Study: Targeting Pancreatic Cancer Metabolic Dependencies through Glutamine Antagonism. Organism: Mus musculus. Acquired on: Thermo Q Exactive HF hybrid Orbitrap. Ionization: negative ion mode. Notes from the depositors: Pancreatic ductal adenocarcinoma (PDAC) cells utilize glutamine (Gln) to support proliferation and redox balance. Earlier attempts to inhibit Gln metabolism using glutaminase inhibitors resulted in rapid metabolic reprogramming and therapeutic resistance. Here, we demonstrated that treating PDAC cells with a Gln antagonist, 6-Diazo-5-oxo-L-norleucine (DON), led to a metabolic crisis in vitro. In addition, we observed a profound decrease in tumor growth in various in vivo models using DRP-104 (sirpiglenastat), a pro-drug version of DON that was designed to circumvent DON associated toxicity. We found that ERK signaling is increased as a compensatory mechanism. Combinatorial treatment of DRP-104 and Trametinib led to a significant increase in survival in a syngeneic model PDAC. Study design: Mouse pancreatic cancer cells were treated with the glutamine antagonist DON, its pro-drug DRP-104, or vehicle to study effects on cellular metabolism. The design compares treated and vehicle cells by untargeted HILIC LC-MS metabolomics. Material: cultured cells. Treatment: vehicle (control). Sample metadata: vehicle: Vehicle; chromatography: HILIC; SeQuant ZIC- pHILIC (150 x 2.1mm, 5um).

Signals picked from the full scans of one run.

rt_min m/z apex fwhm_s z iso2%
4.07 131.0201 2.4e5 30 - -
4.22 106.0398 6.8e5 10 - -
4.22 107.0351 2.3e5 13 - -
4.24 114.9351 5.0e5 145 - -
4.24 125.8986 3.9e5 146 - -
4.37 190.0535 4.4e5 42 1 2
4.37 121.0285 2.2e5 26 - -
4.46 121.0395 2.6e6 21 1 -
4.75 112.9844 3.2e5 5 - -
4.75 132.8667 2.3e5 151 - -
5.31 80.9640 2.2e5 24 - -
5.36 133.9906 1.1e6 17 1 1
5.65 111.0188 2.2e6 17 1 -
5.67 192.0328 1.2e6 25 1 2
5.67 117.0585 2.6e5 22 - -
5.69 196.0399 1.5e6 24 1 2
5.71 114.0548 2.0e5 22 - -
5.99 135.9698 4.6e5 199 - -
5.99 172.9571 1.9e5 5 - -
6.02 169.0973 1.9e5 106 - -
6.06 87.0076 5.2e5 20 1 -
6.20 134.0461 1.9e6 20 1 -
6.22 218.1028 1.3e6 25 1 -
6.37 298.0925 2.6e5 17 1 -
6.45 119.9935 4.1e6 16 1 9
6.50 130.0497 2.2e5 18 - -
6.59 146.0447 3.3e5 17 - -
6.62 190.0712 1.6e6 22 1 -
6.69 84.9500 1.5e6 15 - -
6.69 111.0399 2.3e5 12 1 -
6.72 111.0187 8.3e6 22 1 -
6.72 82.9529 4.0e6 15 - -
6.72 327.0233 1.4e6 14 1 24
6.72 487.1301 3.0e5 15 1 -
6.74 243.0618 5.5e6 20 1 1
6.77 306.0575 1.1e6 22 1 1
6.82 110.9978 2.1e5 14 - -
6.84 408.1401 4.4e5 14 1 3
6.84 418.1674 4.3e5 13 1 2
6.86 164.0707 3.9e6 18 1 -
6.86 174.0979 3.9e6 19 - -
6.86 279.0383 4.5e5 26 1 25
6.86 372.0785 3.4e5 32 1 -
6.86 170.0197 2.1e5 41 - -
6.93 379.0996 4.0e5 12 1 -
6.93 139.0058 3.1e5 23 - -
6.93 135.0586 2.7e5 7 1 -
6.97 92.0241 3.8e5 17 1 -
6.99 135.0300 1.2e7 19 1 -
6.99 160.0605 5.8e5 15 1 -
6.99 199.0368 3.2e5 16 1 -
7.04 157.0121 5.0e5 16 - -
7.04 293.0509 3.1e5 14 1 -
7.04 89.0079 2.3e5 5 - -
7.14 91.0387 2.2e6 17 1 -
7.14 71.0126 5.4e5 17 - -
7.14 89.0387 5.1e5 4 - -
7.16 89.0388 7.0e5 5 - -
7.16 89.0084 6.7e5 5 1 6
7.16 189.0567 3.8e5 12 1 -
7.18 89.0382 7.8e5 12 - -
7.20 89.0078 8.5e5 5 1 -
7.20 187.0410 2.2e5 16 1 -
7.23 89.0232 2.9e7 19 1 -
7.27 146.0447 5.6e5 17 1 -
7.30 166.0533 4.2e6 620 - -
7.30 89.0382 6.3e5 7 1 -
7.32 89.0078 6.8e5 9 - -
7.34 128.0089 3.8e6 94 1 -
7.36 89.0385 3.7e5 10 - -
7.40 130.0861 7.1e6 18 1 -
7.40 137.1033 4.2e6 19 - -
7.40 89.0080 4.1e5 6 - -
7.42 172.9570 6.0e5 18 - -
7.42 187.0411 3.5e5 5 - -
7.42 193.0710 2.7e5 13 1 -
7.44 105.9347 4.3e5 221 - -
7.46 170.9959 4.4e5 44 - -
7.50 357.0885 1.3e6 13 1 2
7.59 267.1508 5.2e5 8 - -
7.59 266.9927 4.2e5 9 1 -
7.59 289.0546 2.8e5 33 - -
7.64 128.0608 3.7e5 12 - -
7.69 267.0731 5.1e7 19 1 1
7.69 135.0300 9.7e6 19 1 -
7.69 535.1526 8.5e5 17 1 -
7.69 134.0478 3.8e5 15 - -
7.69 268.0700 3.2e5 18 - -
7.71 128.0340 2.2e7 21 1 -
7.71 268.0718 3.4e5 16 - -
7.71 92.0241 2.3e5 21 - -
7.73 135.0579 2.2e5 12 - -
7.75 267.1520 8.0e5 16 1 -
7.75 111.0187 2.4e5 9 - -
7.77 330.0686 2.3e6 18 1 1
7.79 352.0500 2.8e5 18 1 -
7.83 131.0893 2.2e5 18 - -
7.89 146.9648 9.5e5 15 - -
7.91 266.9961 1.9e5 7 - -
8.13 148.0426 1.3e6 15 1 2
8.15 154.0565 2.5e6 16 - -
8.15 203.0819 6.4e5 18 1 -
8.19 74.0236 2.6e5 17 - -
8.22 146.0448 5.5e6 17 1 -
8.22 116.0341 3.6e5 16 - -
8.34 126.9038 3.4e5 15 - -
8.45 128.0090 5.0e6 70 - -
8.45 242.0778 1.3e6 17 1 1
8.60 243.0617 3.2e5 14 1 -
8.63 171.0653 9.0e5 19 1 -
8.63 127.0753 2.1e5 17 - -
8.65 151.0251 4.0e6 18 1 1
8.71 150.0411 8.8e5 15 1 -
8.79 170.9960 5.2e5 138 - -
8.86 139.0059 2.6e5 89 - -
8.91 143.0451 3.5e5 13 - -
9.02 116.0705 4.0e6 17 1 -
9.04 122.0843 2.6e6 17 - -
9.08 135.9698 4.8e5 153 - -
9.08 267.0729 2.4e5 5 - -
9.08 128.0338 2.3e5 5 - -
9.12 282.0841 6.3e6 18 1 -
9.15 304.0655 2.3e5 18 1 -
9.26 114.0548 3.0e6 15 1 -
9.28 120.0686 1.8e6 15 - -
9.32 175.0715 2.7e5 25 - -
9.54 212.0750 2.4e5 17 - -
9.56 180.0658 4.7e6 16 1 -
9.56 190.0930 4.4e6 17 - -
9.56 354.0311 3.4e5 15 1 5
9.56 393.1490 3.3e5 12 1 -
9.56 364.0583 3.0e5 14 - -
9.56 202.0478 2.7e5 16 - -
9.63 205.0823 1.2e6 20 1 -
9.77 283.0776 2.4e5 14 1 -
9.82 107.9329 2.2e5 139 - -
9.92 135.0287 3.9e6 17 1 -
9.96 383.1134 2.7e5 15 1 4
10.05 105.9347 5.4e5 145 - -
10.07 245.0428 5.3e6 13 1 1
10.11 164.0377 8.8e5 12 - -
10.16 76.9689 1.0e6 171 - -
10.16 165.0185 2.3e5 94 - -
10.18 211.0007 1.1e6 13 1 -
10.20 172.9570 2.0e6 123 - -
10.20 154.9463 9.2e5 43 - -
10.20 145.0607 3.0e5 10 - -
10.20 95.9789 2.1e5 145 - -
10.22 139.0059 2.0e5 21 - -
10.35 181.0709 6.9e6 18 1 -
10.35 123.9009 1.5e6 15 - -
10.35 125.8986 9.6e5 12 - -
10.35 203.0529 2.6e5 8 1 -
10.42 371.1361 1.6e6 10 1 1
10.42 370.1392 2.8e5 10 - -
10.44 165.0395 5.7e5 11 - -
10.44 217.1050 2.2e5 13 1 35
10.47 360.0862 2.5e5 7 1 -
10.49 217.0478 1.5e7 13 1 36
10.49 136.8617 6.9e5 28 - -
10.49 169.8331 2.1e5 11 - -
10.51 290.0875 4.7e5 11 1 -
10.54 285.0452 2.5e6 10 1 2
10.54 245.0428 8.6e5 13 1 24
10.54 284.0484 4.1e5 10 - -
10.54 363.0216 2.2e5 13 - -
10.56 208.9339 4.8e6 26 - -
10.56 210.9309 2.0e6 26 - -
10.56 161.0557 4.5e5 7 - -
10.56 209.9333 3.2e5 11 - -
10.56 80.9640 3.0e5 61 - -
10.56 80.9156 2.6e5 19 - -
10.56 78.9177 1.9e5 18 - -
10.59 308.0984 8.5e6 13 1 1
10.59 78.9579 5.5e5 14 - -
10.59 87.0076 4.5e5 13 - -
10.61 191.0665 2.1e6 17 1 -
10.61 94.9239 1.7e6 22 - -
10.61 258.9207 1.3e6 13 - -
10.61 336.8976 3.9e5 11 1 9
10.61 275.0533 3.1e5 25 - -
10.61 311.9110 2.2e5 14 - -
10.61 257.9240 2.0e5 14 - -
10.63 92.9268 2.4e6 22 - -
10.63 312.9080 1.5e6 11 - -
10.63 330.9184 8.5e5 13 1 29
10.63 314.9046 4.3e5 13 - -
10.63 276.9310 3.7e5 13 - -
10.63 96.9208 2.5e5 17 - -
10.63 313.9076 2.4e5 11 - -
10.66 196.0640 6.4e5 17 1 3
10.66 288.9084 5.6e5 22 - -
10.66 134.8933 2.2e5 17 - -
10.70 198.9535 9.3e5 13 - -
10.70 292.8906 2.1e5 14 - -
10.73 246.0567 1.9e6 20 1 35
10.77 232.9241 2.2e6 22 - -
10.77 286.9116 1.6e6 22 - -
10.77 172.9570 6.0e5 22 - -
10.79 128.0340 7.8e5 20 1 -
